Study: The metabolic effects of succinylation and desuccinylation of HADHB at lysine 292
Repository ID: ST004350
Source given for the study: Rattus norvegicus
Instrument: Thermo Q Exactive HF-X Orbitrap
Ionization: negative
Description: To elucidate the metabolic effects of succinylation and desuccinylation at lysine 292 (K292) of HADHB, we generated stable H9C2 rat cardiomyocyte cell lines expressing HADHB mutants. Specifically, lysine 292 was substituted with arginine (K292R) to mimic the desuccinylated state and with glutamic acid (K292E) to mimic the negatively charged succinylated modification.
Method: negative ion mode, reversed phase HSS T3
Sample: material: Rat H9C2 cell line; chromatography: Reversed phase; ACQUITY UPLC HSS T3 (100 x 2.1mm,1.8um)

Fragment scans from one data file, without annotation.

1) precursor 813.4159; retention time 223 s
ABUNDANT, > 25 %: [78.9585 88.0394 96.0076 96.9691 111.9794 113.0350 113.0711 128.0346 301.0219 612.9977]

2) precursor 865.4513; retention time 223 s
ABUNDANT, > 25 %: [78.9577 96.0076 96.9691 102.0546 104.9158 123.8595 128.0348 130.0855 146.0449 301.0107]

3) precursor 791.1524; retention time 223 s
ABUNDANT, > 25 %: [78.9577 96.9691 128.0331 131.1447 143.0452 176.9072 301.0107 313.7107]
LESS ABUNDANT, 5–25 %: [76.8874 128.8315 183.1105]

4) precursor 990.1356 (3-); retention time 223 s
ABUNDANT, > 25 %: [224.1025 258.0926 301.0275 306.0746 321.1967 339.2048 350.5546 855.4340 1453.0624 2661.2834]

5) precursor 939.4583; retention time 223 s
ABUNDANT, > 25 %: [78.9577 96.0076 96.8954 96.9681 127.0496 128.0331 286.0983 291.1568 301.0275 308.1721 470.2612 509.6055 528.9352]

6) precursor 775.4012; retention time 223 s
ABUNDANT, > 25 %: [78.9577 96.9681 113.0350 301.0219]
LESS ABUNDANT, 5–25 %: [168.1783 175.8110 538.9749]

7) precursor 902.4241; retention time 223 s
ABUNDANT, > 25 %: [78.9577 96.9681 127.0496 296.9868 301.0275 819.6398 825.4901]

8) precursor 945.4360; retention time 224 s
ABUNDANT, > 25 %: [78.9577 96.0076 96.9691 113.8639 127.0496 128.0346 165.9530 167.0439 300.9995 507.3652]

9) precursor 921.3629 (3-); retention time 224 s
ABUNDANT, > 25 %: [198.0875 216.0977 301.0163 303.1298 305.3974 323.1709 383.2098 478.6145 989.7961 2629.5872]

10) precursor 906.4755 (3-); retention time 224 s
ABUNDANT, > 25 %: [301.0163 550.2995 906.4727]
LESS ABUNDANT, 5–25 %: [224.0665 241.0920 355.1583 367.3401 412.7695 532.2811 1339.3204]

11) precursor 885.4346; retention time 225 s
ABUNDANT, > 25 %: [78.9577 96.9681 301.0219]
LESS ABUNDANT, 5–25 %: [80.9312 413.2020 513.7056]

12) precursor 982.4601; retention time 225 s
ABUNDANT, > 25 %: [78.9577 96.0076 96.9681 113.0711 127.0496 128.0346 154.0606 300.9995 591.3177]

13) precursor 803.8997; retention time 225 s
ABUNDANT, > 25 %: [70.0133 77.9100 78.9577 96.0076 96.9681 128.0331 145.0965 198.0007 261.0919 301.0275]

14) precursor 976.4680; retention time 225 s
ABUNDANT, > 25 %: [78.9577 96.9681 127.0496 155.0797 184.0718 229.9293 301.0051 301.0387 362.7506 547.2495 588.7176 598.1687]

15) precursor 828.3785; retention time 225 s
ABUNDANT, > 25 %: [78.9577 96.9681 153.0657 261.1326 292.9625 301.0219 359.7726 546.2339 650.0508 688.8177]

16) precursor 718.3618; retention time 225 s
ABUNDANT, > 25 %: [78.9577 96.9681 109.9120 128.0346 162.8239 201.0596 298.9192 301.0275 305.9482 340.2063 376.3690 558.3553 618.2614 675.4120]

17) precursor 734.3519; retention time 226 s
ABUNDANT, > 25 %: [59.0127 78.0734 78.9577 88.0394 96.9681 114.0546 114.9226 128.0331 170.0910 301.0051 301.0387 542.2675 604.0064]

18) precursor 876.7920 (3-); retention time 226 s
ABUNDANT, > 25 %: [183.1131 195.0754 200.0686 209.0940 224.1421 227.1035 269.1639 272.0840 294.1935 301.0163 312.2010 331.4987 340.2332 386.0930 489.7305 490.2894 581.3802]

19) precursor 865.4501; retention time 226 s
ABUNDANT, > 25 %: [78.9577 96.9681 127.0512 128.0331 130.0855 301.0107]
LESS ABUNDANT, 5–25 %: [81.1073 146.0449]

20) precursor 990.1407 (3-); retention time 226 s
ABUNDANT, > 25 %: [238.0823 258.0926 301.0163 339.2048 343.6475 895.4061 968.4518 968.9373 981.8876]

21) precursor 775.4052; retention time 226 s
ABUNDANT, > 25 %: [78.9577 127.0496 128.0346 173.7915 214.0021 301.0219 414.4491 613.0791]

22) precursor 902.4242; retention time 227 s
ABUNDANT, > 25 %: [78.9577 96.0087 96.9681 127.0496 128.0346 301.0275 301.9041 306.7945 334.3419 519.9872 589.7463 887.3495]

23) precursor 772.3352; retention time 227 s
ABUNDANT, > 25 %: [78.9577 96.0076 96.9691 98.0233 130.0855 140.0551 155.0444 184.9328 239.8111 268.7519 301.0163 465.2331]

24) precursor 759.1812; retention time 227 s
ABUNDANT, > 25 %: [78.9577 80.0329 128.0346 143.0452 179.0457 301.0219]

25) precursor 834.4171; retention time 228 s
ABUNDANT, > 25 %: [78.9585 96.0076 96.9681 128.0346 191.0412 301.0051 370.4128 425.6586 549.9255 603.1627 780.5624]

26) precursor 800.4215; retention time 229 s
ABUNDANT, > 25 %: [61.9876 78.9577 89.9124 93.8893 96.0076 96.9681 113.0350 113.9018 128.0331 294.1827 301.0163 570.5483]

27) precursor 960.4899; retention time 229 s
ABUNDANT, > 25 %: [78.9577 96.0087 96.9691 127.0512 128.0346 165.1025 222.2769 300.9995 301.0331 319.2650]

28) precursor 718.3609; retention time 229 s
ABUNDANT, > 25 %: [61.8924 78.9577 87.0074 96.0076 96.9681 114.0546 128.0346 130.1731 289.2937 301.0275 307.3722 457.2580 659.5662]

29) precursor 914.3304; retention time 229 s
ABUNDANT, > 25 %: [78.9577 96.9681 127.0512 128.0346 129.8850 167.0439 185.9221 193.0584 236.0642 238.0823 294.0692 301.0275 326.0401 328.0592 463.2790 563.1307]
LESS ABUNDANT, 5–25 %: [65.0450]

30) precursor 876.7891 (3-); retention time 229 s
ABUNDANT, > 25 %: [209.0940 269.1307 269.1639 294.1935 301.0331 318.4460 581.3652 603.9586 798.7850]

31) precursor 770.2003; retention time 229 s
ABUNDANT, > 25 %: [78.9577 96.9681]
LESS ABUNDANT, 5–25 %: [85.0292 128.0331 134.0457 158.9251 254.9304 264.0977 300.9995 301.0387 575.4811 767.8437]

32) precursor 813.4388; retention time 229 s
ABUNDANT, > 25 %: [64.9847 78.9577 88.0385 96.0087 96.9681 127.0496 232.7509 301.0051 301.0387 357.9118 555.5615]

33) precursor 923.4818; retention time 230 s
ABUNDANT, > 25 %: [78.9577 96.0076 96.9681 122.9910 301.0275 404.8285 457.2475]

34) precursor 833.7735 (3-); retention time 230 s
ABUNDANT, > 25 %: [183.1131 186.1264 192.0773 195.0754 209.0908 227.1035 283.2622 294.1989 301.0107 310.1386 312.2010 322.2250 581.3652 667.8445 1305.6105 1677.3667]

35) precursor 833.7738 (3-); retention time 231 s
ABUNDANT, > 25 %: [183.1131 186.1237 195.0754 209.0940 226.1549 227.1035 283.2622 294.1935 300.9995 301.0331 310.1386 312.2010 322.2250 340.2332 369.9388 380.4943 581.3802 582.3747 667.8445 668.3451 1378.4097 2316.3040]

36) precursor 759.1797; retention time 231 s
ABUNDANT, > 25 %: [78.9577 84.0306 86.0235 96.9681 128.0346 143.0452 182.0906 301.0107 301.0387 338.3147]

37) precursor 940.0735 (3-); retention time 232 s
ABUNDANT, > 25 %: [198.5252 210.0908 238.0862 255.1096 300.9995 301.0331 323.2083 398.2723 516.2146 556.2791 636.4090 643.2545 662.3756 710.3271 718.3203 726.3229 727.3326 735.3369 777.4347 1392.8615 1432.4138 1963.8845]

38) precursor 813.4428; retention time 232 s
ABUNDANT, > 25 %: [78.9577 96.0076 96.9681 114.0546 116.9188 124.1456 127.0512 128.0346 140.8611 301.0163 424.7080]

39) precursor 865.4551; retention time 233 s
ABUNDANT, > 25 %: [78.9577 96.9681 128.0346 301.0275]

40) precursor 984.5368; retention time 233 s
ABUNDANT, > 25 %: [78.9577 96.0086 96.9589 96.9681 109.0390 116.1464 127.0496 128.0331 184.0692 230.8679 301.0107 360.3080]

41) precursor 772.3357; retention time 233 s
ABUNDANT, > 25 %: [55.0110 66.9899 78.9577 96.0076 96.9681 98.0243 114.0180 128.0331 130.0855 155.0444 163.0382 201.1239 201.1790 209.0940 212.0362 301.0275 360.0292 368.3778 379.8259 465.2331]

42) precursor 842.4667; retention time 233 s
ABUNDANT, > 25 %: [78.9577 96.9681 130.0871 261.0511 301.0219 629.0959]

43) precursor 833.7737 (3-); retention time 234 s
ABUNDANT, > 25 %: [195.0754 227.1035 283.2622 301.0051 312.2010 335.5792 413.2110 520.4713 2166.9263]

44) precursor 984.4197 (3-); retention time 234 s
ABUNDANT, > 25 %: [210.0777 211.0750 224.0665 226.1184 231.9108 301.0219 314.1824 464.5552 822.6711 864.4488 1065.9321 1970.3470 2866.0518 2905.9963]

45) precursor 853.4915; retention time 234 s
ABUNDANT, > 25 %: [78.9577 96.9681 111.0188 113.0337 128.0346 134.9870 179.8587 278.7916 301.0387 325.3019]

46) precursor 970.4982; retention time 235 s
ABUNDANT, > 25 %: [78.9577 96.0087 96.9681 127.0512 164.0711 222.1240 247.7198 301.0331 470.2612 844.7906]

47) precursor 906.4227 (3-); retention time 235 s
ABUNDANT, > 25 %: [227.1145 254.0805 256.5020 301.0219 302.8920 342.5559 446.1187 648.0626 1038.6708 1327.1959 2153.9897 2503.0496 2587.8220]

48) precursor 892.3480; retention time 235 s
ABUNDANT, > 25 %: [78.9577 96.9681 113.0711 128.0346 143.0452 152.1106 301.0107]

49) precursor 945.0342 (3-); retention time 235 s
ABUNDANT, > 25 %: [280.1307 301.0163 319.1058 375.1027 385.1986 388.1125 403.2164 536.1783]
LESS ABUNDANT, 5–25 %: [205.0603 219.0780 240.1144 275.1547 278.0833 371.0565 404.2170 537.1794 600.2472 782.2272 835.3289 989.3617 1231.3486 2043.8892]

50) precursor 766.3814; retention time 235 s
ABUNDANT, > 25 %: [78.9579 96.9681 184.1067 186.0556 301.0163]
LESS ABUNDANT, 5–25 %: [61.9876 113.0686 127.0496 131.1238 134.0457 190.9676 319.7985]

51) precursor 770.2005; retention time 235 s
ABUNDANT, > 25 %: [78.9578]
LESS ABUNDANT, 5–25 %: [96.9681 127.0496 134.0457 200.8150 227.1145 301.0331 324.4030]

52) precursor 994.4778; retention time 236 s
ABUNDANT, > 25 %: [78.9577 96.0087 96.9691 113.0337 113.0711 128.0346 185.9630 301.0275 801.8475 818.0551]

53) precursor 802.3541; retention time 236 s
ABUNDANT, > 25 %: [78.0320 78.9577 110.1077 127.0496 184.1067 184.9490 301.0387 411.2343]

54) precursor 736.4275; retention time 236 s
ABUNDANT, > 25 %: [78.9577 96.0076 128.0331 152.0703 167.0809 209.1297 226.1549 301.0219 339.2383]

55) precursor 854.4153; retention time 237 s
ABUNDANT, > 25 %: [78.9577 96.0076 96.9681 117.8582 126.8301 184.1067 186.0392 300.9995 301.0387 334.0533 383.1937]

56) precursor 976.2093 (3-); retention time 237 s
ABUNDANT, > 25 %: [222.1240 281.6367 301.0219 333.1506 356.2386 419.4301 443.1595]

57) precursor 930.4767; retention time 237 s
ABUNDANT, > 25 %: [78.9577 96.9681 116.9270 193.1765 236.8527 301.0219]

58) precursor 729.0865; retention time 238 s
ABUNDANT, > 25 %: [353.0485]
LESS ABUNDANT, 5–25 %: [78.9577 79.9560 93.0337 96.9681 301.0275 354.0543 375.0322]
LOW ABUNDANCE, ≤ 5 %: [80.9640 531.7015]

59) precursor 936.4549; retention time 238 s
ABUNDANT, > 25 %: [78.9577 96.0087 96.9691 116.9270 128.0346 300.9939 301.0331 302.9260 350.9707 504.9694 531.2280 554.7330]

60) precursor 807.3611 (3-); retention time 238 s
ABUNDANT, > 25 %: [173.4084 201.6270 301.0163 302.5866 328.0592 353.0481 375.0244 391.1259 408.0125 446.2198 518.4377 780.5624 1693.2610 2156.0303]
